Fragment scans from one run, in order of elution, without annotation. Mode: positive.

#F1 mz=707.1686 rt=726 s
#MZ	Height
707.1689	100
373.1054	9
445.1347	7
371.1043	6
362.0138	5
464.9710	5
381.9053	5
196.9638	5
285.0510	5
421.2957	5
635.0030	5
227.0392	5
504.3290	5
226.0425	4

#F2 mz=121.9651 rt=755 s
#MZ	Height
121.9641	100
115.8978	7

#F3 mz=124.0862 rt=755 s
#MZ	Height
124.0865	100
116.9710	1

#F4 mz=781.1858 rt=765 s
#MZ	Height
781.1855	100
373.1016	11
359.0242	9
447.1169	8
301.0596	6
196.9840	6
300.0689	6
431.0909	6
376.0820	5
445.1246	5
779.4841	5
703.9536	5
438.1840	4
462.9631	4

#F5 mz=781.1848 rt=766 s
#MZ	Height
781.1888	100
371.1040	9
372.0999	8
373.0977	7
225.0422	6
356.0694	6
446.1176	5
223.0650	5
355.0681	4
285.0089	4
299.0565	4
297.0797	4
300.0642	4
430.0797	4

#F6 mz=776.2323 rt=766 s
#MZ	Height
371.1033	100
355.0688	94
299.0571	60
445.1186	49
285.0117	44
359.0341	44
223.0642	37
225.0410	34
503.1042	33
356.0678	31
281.0490	27
373.0948	26
374.0909	23
267.0006	21

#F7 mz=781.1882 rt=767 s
#MZ	Height
781.1857	100
371.1049	11
373.1036	8
355.0600	7
297.0800	6
223.0631	5
372.1230	5
447.1002	4
447.1316	4
286.0237	4
505.0978	4
429.0818	4
287.0054	4
765.5229	4

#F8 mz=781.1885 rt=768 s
#MZ	Height
781.1894	100
251.1416	10
776.6235	10
373.0986	8
640.5176	7
345.9894	7
390.1244	7
447.1063	7
690.5174	7
107.9633	7
229.9369	7
245.0847	7
359.0408	7
475.8109	7

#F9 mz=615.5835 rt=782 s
#MZ	Height
615.5850	100
448.9159	11
179.1071	11
341.7283	9
168.0736	8
485.9814	7
161.0836	6
263.1212	6
362.8462	6
278.1030	6
347.1684	6
447.4039	6
291.9428	6
443.7865	5

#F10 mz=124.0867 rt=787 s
#MZ	Height
124.0870	100
84.0456	2

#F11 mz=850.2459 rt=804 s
#MZ	Height
371.1032	100
299.0599	82
355.0659	52
445.1212	40
285.0136	34
223.0628	33
372.1033	32
225.0388	23
300.0648	19
373.0890	18
341.0144	18
356.0684	18
359.0254	16
266.9985	16

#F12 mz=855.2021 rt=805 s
#MZ	Height
855.2039	100
372.0994	26
371.0991	21
373.0964	19
355.0707	17
356.0692	17
285.0091	16
357.0676	14
223.0618	14
447.1164	12
299.0641	12
225.0442	11
301.0566	10
445.1191	9

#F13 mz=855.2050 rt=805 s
#MZ	Height
855.2034	100
371.1006	33
356.0724	31
355.0694	28
446.1154	25
372.1003	25
225.0428	18
283.0296	16
373.0936	15
447.1210	15
357.0729	14
430.0817	13
298.0840	12
374.0847	12

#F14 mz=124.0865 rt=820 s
#MZ	Height
124.0863	100
83.0575	2

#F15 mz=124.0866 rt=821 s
#MZ	Height
124.0870	100
83.0554	1

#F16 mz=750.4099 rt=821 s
#MZ	Height
709.3812	100
711.3822	50
710.3818	36
712.3830	23
693.3470	14
487.1787	10
695.3015	7
694.3453	7
333.0640	5
591.0371	5
638.2861	5
317.0623	5
148.9945	5
324.0243	5

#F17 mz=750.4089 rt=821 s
#MZ	Height
709.3822	100
710.3821	42
711.3846	40
712.3911	17
693.3450	12
694.3543	9
333.0643	8
431.1123	7
638.2874	7
487.1865	6
696.3525	6
331.1487	5
219.0956	5
387.2141	5

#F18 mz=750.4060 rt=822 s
#MZ	Height
709.3824	100
710.3828	42
711.3765	38
712.3841	12
693.3465	8
713.3729	7
331.1422	6
219.0961	4
489.1659	3
694.3485	3
695.3366	3
473.1452	3
315.0609	2
317.0369	2

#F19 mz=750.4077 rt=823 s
#MZ	Height
709.3806	100
711.3786	46
710.3851	37
712.3829	14
693.3550	9
694.3494	5
695.3456	4
489.1967	3
333.0693	3
387.2096	3
219.0957	3
471.1445	2
147.1163	2
237.1013	2

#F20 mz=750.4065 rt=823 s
#MZ	Height
709.3816	100
711.3820	37
710.3824	35
712.3866	15
693.3451	11
694.3532	5
487.1827	4
471.1548	4
331.1552	3
695.3566	3
713.3827	3
750.4141	2
387.2034	2
317.0352	2

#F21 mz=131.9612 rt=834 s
#MZ	Height
121.9642	100
120.0284	11

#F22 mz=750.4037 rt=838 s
#MZ	Height
711.3835	100
709.3791	90
710.3848	50
712.3853	34
693.3577	33
331.1435	14
713.3970	10
369.1960	10
694.3631	8
472.2183	7
211.0623	6
333.0740	6
190.9030	6
695.3387	6

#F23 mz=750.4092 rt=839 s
#MZ	Height
709.3832	100
710.3774	55
711.3798	24
712.3791	22
695.3333	12
693.3500	10
331.1425	9
694.3475	9
677.3231	7
255.0514	7
306.0590	7
203.0615	6
655.3214	6
195.0953	6

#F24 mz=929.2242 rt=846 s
#MZ	Height
929.2229	100
371.1010	38
372.0996	22
355.0670	20
445.1147	17
373.0966	17
359.0272	15
285.0155	15
299.0561	15
356.0705	14
360.0294	13
225.0421	13
357.0644	12
446.1237	12

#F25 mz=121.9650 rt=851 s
#MZ	Height
121.9657	100
103.9569	3

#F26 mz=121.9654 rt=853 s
#MZ	Height
121.9656	100
122.0982	2
122.0731	2

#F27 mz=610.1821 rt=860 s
#MZ	Height
355.0704	100
610.1817	90
299.0598	46
285.0053	39
418.9969	36
415.0427	31
239.0938	31
357.0883	28
91.0582	25
489.0407	22
371.1116	19
466.9975	17
433.0427	15
221.0788	15

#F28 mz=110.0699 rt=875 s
#MZ	Height
110.0703	100
98.0120	9
100.9470	4

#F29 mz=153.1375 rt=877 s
#MZ	Height
153.1381	100
152.1223	12
152.0938	11
153.1841	9
152.9164	5

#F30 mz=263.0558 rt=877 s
#MZ	Height
181.0021	100
204.0187	53
144.9828	37
121.9667	37
183.0022	27
206.0173	25
205.0166	17
139.9779	15
123.9621	9
138.9963	8
207.0419	8
150.9901	8
182.0019	8
180.9694	8

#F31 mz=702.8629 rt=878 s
#MZ	Height
226.9481	100
158.9664	25
159.9691	13
233.0733	12
575.4926	12
679.7797	11
90.9764	11
655.7437	11
369.8789	10
249.1508	10
343.9095	10
329.2363	9
430.9097	9
497.3455	9

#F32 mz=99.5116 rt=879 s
#MZ	Height
97.0092	100
88.0038	38
98.0072	29
78.9991	19
89.0007	18
74.9371	9
79.9933	4
91.9939	4

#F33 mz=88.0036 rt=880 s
#MZ	Height
80.9234	100
86.0064	97
88.0041	71
74.9239	47

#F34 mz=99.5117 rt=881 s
#MZ	Height
97.0094	100
88.0033	37
98.0060	28
89.0014	8
78.9987	3
96.0065	3
79.9962	2

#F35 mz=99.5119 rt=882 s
#MZ	Height
97.0100	100
98.0075	42
88.0043	26
89.0013	9
96.0082	7
84.9907	7
87.0054	5
89.9658	4
74.9427	4
78.9987	3

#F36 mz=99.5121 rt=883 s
#MZ	Height
87.0040	100
97.0091	93
88.0041	81
96.0101	57
97.0277	36
98.0082	34
77.9995	18
79.0004	16
89.0002	14
74.9350	13
96.1049	10
94.9463	9
82.9979	7
89.9588	5

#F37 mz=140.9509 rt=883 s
#MZ	Height
140.9511	100
90.9485	26
98.9745	26
118.9423	19
116.9798	10
113.9630	8
134.9925	8
99.9835	7
97.9656	7
118.9659	7
128.9491	7
105.9532	7
114.9803	7
123.9653	6

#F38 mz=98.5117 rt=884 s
#MZ	Height
87.0032	100
96.0091	77
97.0092	28
88.0010	15
90.9486	6
89.9598	4
77.9985	3
78.9978	3

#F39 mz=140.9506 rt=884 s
#MZ	Height
140.9503	100
98.9757	32
116.9852	27
113.9630	10
117.0106	7
131.9755	7
118.9598	6
119.9521	5
88.9324	5
90.9476	5
130.9675	5
117.9454	5
95.9724	5
128.9334	5

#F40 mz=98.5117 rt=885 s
#MZ	Height
87.0039	100
96.0088	90
97.0090	17
90.9470	7
86.0065	6
78.0005	5
79.0133	5
88.0052	4
90.9956	3
95.0102	3
78.9995	2

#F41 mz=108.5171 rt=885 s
#MZ	Height
87.0039	100
96.0086	55
95.0115	14
105.0138	8
86.0078	7
78.0001	4
99.9470	4
106.0300	4
77.0007	3
98.9479	3
90.9462	2

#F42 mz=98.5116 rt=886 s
#MZ	Height
96.0090	100
87.0037	94
97.0089	22
95.0104	9
86.0060	6
90.9508	4
82.9963	4
88.0045	3
94.8953	3
90.0080	3
89.0073	3
78.0001	3

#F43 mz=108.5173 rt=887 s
#MZ	Height
87.0045	100
96.0081	47
95.0111	30
106.0317	21
98.0120	10
86.0052	10
99.0122	10
99.9486	7
95.9546	6
77.9985	6
85.9915	6
88.0241	5
94.9817	5
104.0139	5

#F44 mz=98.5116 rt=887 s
#MZ	Height
87.0025	100
96.0090	62
97.0090	30
88.0039	11
88.0241	7
86.0078	7
78.0007	5
95.0111	4
79.0186	3
79.0001	3
92.0015	3
95.1264	3

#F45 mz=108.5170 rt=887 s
#MZ	Height
87.0041	100
96.0097	34
86.0064	11
77.9987	9
98.0146	9
99.9476	7
97.0260	6
95.0108	5
88.1200	5
106.0327	5
97.0141	5
90.9444	3
106.0141	3
94.0417	3

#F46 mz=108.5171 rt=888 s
#MZ	Height
96.0090	100
87.0040	96
97.0283	18
77.9997	17
106.0331	13
95.0102	7
86.0080	6
105.0164	6
98.0108	6
106.0152	5
98.0245	5
97.9927	4
99.9478	4
90.9504	3

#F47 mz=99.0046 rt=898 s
#MZ	Height
87.0037	100
96.0090	32
77.9984	17
97.0091	7
86.0064	3
81.9364	3

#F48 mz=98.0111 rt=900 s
#MZ	Height
87.0043	100
96.0092	60
90.9488	24
86.0044	17
77.9977	15
88.0091	15
98.0082	11
81.9395	8

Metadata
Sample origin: Citrus medica
Acquired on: maXis 4G
Strain: Citron
Material: leaf
Extract: ethanol
Data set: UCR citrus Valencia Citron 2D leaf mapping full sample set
